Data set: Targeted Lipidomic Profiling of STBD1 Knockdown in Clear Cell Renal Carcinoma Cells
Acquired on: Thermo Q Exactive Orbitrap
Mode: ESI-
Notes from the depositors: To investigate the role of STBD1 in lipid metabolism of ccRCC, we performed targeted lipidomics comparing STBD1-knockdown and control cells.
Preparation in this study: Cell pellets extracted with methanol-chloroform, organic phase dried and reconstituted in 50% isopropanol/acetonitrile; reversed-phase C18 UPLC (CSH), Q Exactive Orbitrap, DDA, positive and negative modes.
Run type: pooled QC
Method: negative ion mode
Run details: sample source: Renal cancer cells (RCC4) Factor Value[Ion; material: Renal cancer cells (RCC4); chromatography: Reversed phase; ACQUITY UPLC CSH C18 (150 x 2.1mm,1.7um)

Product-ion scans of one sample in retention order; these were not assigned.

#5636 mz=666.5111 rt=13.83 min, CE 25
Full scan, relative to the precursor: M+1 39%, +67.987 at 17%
Moderate, 8-33% | 263.2894 288.2927 382.1859 395.2203 597.7968 666.5089
Intense, 33-100% | 152.9951 241.2176 377.2097

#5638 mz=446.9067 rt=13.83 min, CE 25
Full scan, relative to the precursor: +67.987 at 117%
Faint, 0-8% | 94.3168 169.7336
Moderate, 8-33% | 97.4744 97.4800 147.9753 242.9434
Intense, 33-100% | 174.9558

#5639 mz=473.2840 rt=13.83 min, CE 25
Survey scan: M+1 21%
Faint, 0-8% | 346.8152
Moderate, 8-33% | 92.8532 118.2966
Intense, 33-100% | 97.4797 473.2886

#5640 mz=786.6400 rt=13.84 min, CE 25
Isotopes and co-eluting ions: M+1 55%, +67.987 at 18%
Moderate, 8-33% | 152.9951 242.9412 310.9318 471.7513 786.6346
Intense, 33-100% | 337.3116 580.1254

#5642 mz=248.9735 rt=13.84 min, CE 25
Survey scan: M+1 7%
Faint, 0-8% | 112.9844
Intense, 33-100% | 248.9732

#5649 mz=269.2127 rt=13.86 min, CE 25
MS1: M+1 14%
Moderate, 8-33% | 269.1539 269.1816 269.2433
Intense, 33-100% | 269.2124

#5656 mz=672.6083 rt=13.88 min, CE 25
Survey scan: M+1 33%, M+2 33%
Intense, 33-100% | 79.0381 100.1249 112.9842 144.9818 175.0927 379.4232 443.4407 473.3108

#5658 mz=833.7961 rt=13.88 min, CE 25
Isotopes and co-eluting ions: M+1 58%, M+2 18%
Intense, 33-100% | 112.8741 154.9197 260.0495 320.8111 547.5815 560.6696 642.6258 746.7595

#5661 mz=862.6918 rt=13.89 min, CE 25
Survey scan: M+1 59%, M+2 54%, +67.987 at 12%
Moderate, 8-33% | 88.2393 98.5918 413.1439 468.2288 802.6803
Intense, 33-100% | 97.4785

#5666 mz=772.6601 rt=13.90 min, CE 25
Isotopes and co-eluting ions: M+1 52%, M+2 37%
Moderate, 8-33% | 75.9082 166.1278 179.8318 228.9031 296.8913 772.6631
Intense, 33-100% | 736.6859

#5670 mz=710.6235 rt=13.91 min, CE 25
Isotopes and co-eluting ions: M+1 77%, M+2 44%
Moderate, 8-33% | 131.1539 395.1178
Intense, 33-100% | 97.4806 619.1707

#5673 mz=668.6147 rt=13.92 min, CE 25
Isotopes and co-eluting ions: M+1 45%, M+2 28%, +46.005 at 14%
Moderate, 8-33% | 192.9297 232.2877 326.0217 350.1402 400.3271 579.3263
Intense, 33-100% | 580.3542

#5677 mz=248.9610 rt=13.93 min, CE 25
Intense, 33-100% | 112.9844

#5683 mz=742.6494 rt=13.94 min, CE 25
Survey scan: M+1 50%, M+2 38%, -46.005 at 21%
Intense, 33-100% | 97.4774 173.3283 191.6082 211.7428 281.2468 519.9210 601.1227

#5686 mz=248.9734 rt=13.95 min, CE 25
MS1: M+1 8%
Faint, 0-8% | 112.9844
Intense, 33-100% | 248.9731

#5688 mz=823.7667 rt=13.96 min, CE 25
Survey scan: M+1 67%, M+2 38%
Intense, 33-100% | 194.0973 326.3536 724.2082 738.5340

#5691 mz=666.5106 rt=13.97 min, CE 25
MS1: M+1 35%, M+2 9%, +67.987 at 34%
Moderate, 8-33% | 78.9571 87.0844 666.5078
Intense, 33-100% | 152.9946 241.2175 288.2917 377.2102

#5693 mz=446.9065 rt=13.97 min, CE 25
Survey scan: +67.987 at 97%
Moderate, 8-33% | 114.0329 207.0322 274.1486 310.0112
Intense, 33-100% | 174.9556 242.9436

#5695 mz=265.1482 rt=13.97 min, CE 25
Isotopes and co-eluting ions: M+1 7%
Faint, 0-8% | 88.1070 179.0069 246.0981
Moderate, 8-33% | 96.9585 219.8455
Intense, 33-100% | 265.1480

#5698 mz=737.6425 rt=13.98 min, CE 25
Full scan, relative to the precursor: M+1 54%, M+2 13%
Intense, 33-100% | 77.9436 84.9995 232.2781 270.7167 311.8381 590.8571

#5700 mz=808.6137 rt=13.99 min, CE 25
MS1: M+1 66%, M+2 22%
Faint, 0-8% | 99.9243 160.8920 271.3160 301.8133 378.1755 545.3453 568.3624
Intense, 33-100% | 100.9322 115.9194 158.9746

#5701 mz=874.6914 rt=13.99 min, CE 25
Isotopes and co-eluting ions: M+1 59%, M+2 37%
Moderate, 8-33% | 112.9838 859.8986
Intense, 33-100% | 676.6629 838.7038 874.6856

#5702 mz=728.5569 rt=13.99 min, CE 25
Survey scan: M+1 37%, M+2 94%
Faint, 0-8% | 97.4791
Intense, 33-100% | 78.9175

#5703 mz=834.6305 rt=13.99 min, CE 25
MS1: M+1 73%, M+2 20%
Moderate, 8-33% | 100.9318 140.9599 740.0696 780.0222
Intense, 33-100% | 115.9196 158.9745

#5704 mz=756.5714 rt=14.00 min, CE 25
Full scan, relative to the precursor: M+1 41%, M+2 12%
Moderate, 8-33% | 78.9163 184.2082 281.2469 285.2248 710.6631
Intense, 33-100% | 80.9155

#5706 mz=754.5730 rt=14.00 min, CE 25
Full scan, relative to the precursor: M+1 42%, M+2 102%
Moderate, 8-33% | 253.9837 280.8478 358.4043 449.3423 580.3141 580.4003
Intense, 33-100% | 78.9174

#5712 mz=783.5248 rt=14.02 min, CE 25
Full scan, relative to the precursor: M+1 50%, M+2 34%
Moderate, 8-33% | 94.8599 149.9042 167.9287 386.1567 499.2877 691.5112 737.5223 738.5261
Intense, 33-100% | 103.9189 175.9200 503.2848 783.5235

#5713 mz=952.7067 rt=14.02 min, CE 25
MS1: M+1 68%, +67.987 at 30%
Faint, 0-8% | 336.7075 896.4120
Moderate, 8-33% | 97.4802
Intense, 33-100% | 112.9844

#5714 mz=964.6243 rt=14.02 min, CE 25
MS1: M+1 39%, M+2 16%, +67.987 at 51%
Faint, 0-8% | 112.9840 174.8649 177.0484 235.1617 252.7319 328.9912 400.2413 519.8988 564.4012 570.8128 795.3777 896.6376 959.9346
Moderate, 8-33% | 367.3576
Intense, 33-100% | 281.2485 828.6498

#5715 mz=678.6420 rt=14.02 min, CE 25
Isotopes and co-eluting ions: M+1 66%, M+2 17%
Intense, 33-100% | 158.8386 220.1664 429.4957 456.3370 606.7827 678.6421

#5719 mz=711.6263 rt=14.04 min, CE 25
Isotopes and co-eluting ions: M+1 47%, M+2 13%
Intense, 33-100% | 153.8451 393.0042 503.3829 597.3505

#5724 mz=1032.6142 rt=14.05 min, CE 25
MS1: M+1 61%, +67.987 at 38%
Faint, 0-8% | 115.0920 146.1872 214.2434 233.0413 549.0533
Moderate, 8-33% | 428.7279 602.5752
Intense, 33-100% | 112.9840 281.2484 367.3607 828.6483

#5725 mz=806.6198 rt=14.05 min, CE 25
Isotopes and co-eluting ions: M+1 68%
Moderate, 8-33% | 98.9377 157.0515 158.8931 171.0435 372.9447
Intense, 33-100% | 113.9250 156.9801

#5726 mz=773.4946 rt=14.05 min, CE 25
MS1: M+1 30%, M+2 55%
Moderate, 8-33% | 103.9186 242.0573 323.0616 378.2055 503.2845 737.5128
Intense, 33-100% | 125.8719 142.8751 773.4974

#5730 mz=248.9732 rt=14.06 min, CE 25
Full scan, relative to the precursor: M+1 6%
Faint, 0-8% | 112.9844
Intense, 33-100% | 248.9732

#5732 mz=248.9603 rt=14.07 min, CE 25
Intense, 33-100% | 112.9844

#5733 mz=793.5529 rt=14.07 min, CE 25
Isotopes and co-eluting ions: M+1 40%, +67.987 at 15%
Moderate, 8-33% | 87.9237 147.8790 185.9491 369.1291 656.0079 701.5350
Intense, 33-100% | 103.9185 509.3155 747.5419 793.5458

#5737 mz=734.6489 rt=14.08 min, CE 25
Intense, 33-100% | 84.0070 85.0023 182.8869 223.1700 241.2172 309.8354 666.5073

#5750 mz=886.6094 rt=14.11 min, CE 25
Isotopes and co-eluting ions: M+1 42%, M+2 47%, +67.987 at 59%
Moderate, 8-33% | 80.0397 109.0930 210.0524 281.9115 291.0462 568.8988 580.4540 828.6359 886.6053
Intense, 33-100% | 281.2498 367.3570 580.3727

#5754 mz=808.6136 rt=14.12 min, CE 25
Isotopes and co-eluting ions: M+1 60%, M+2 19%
Faint, 0-8% | 160.8926 322.3709 427.7534
Moderate, 8-33% | 100.9323
Intense, 33-100% | 115.9195 158.9746
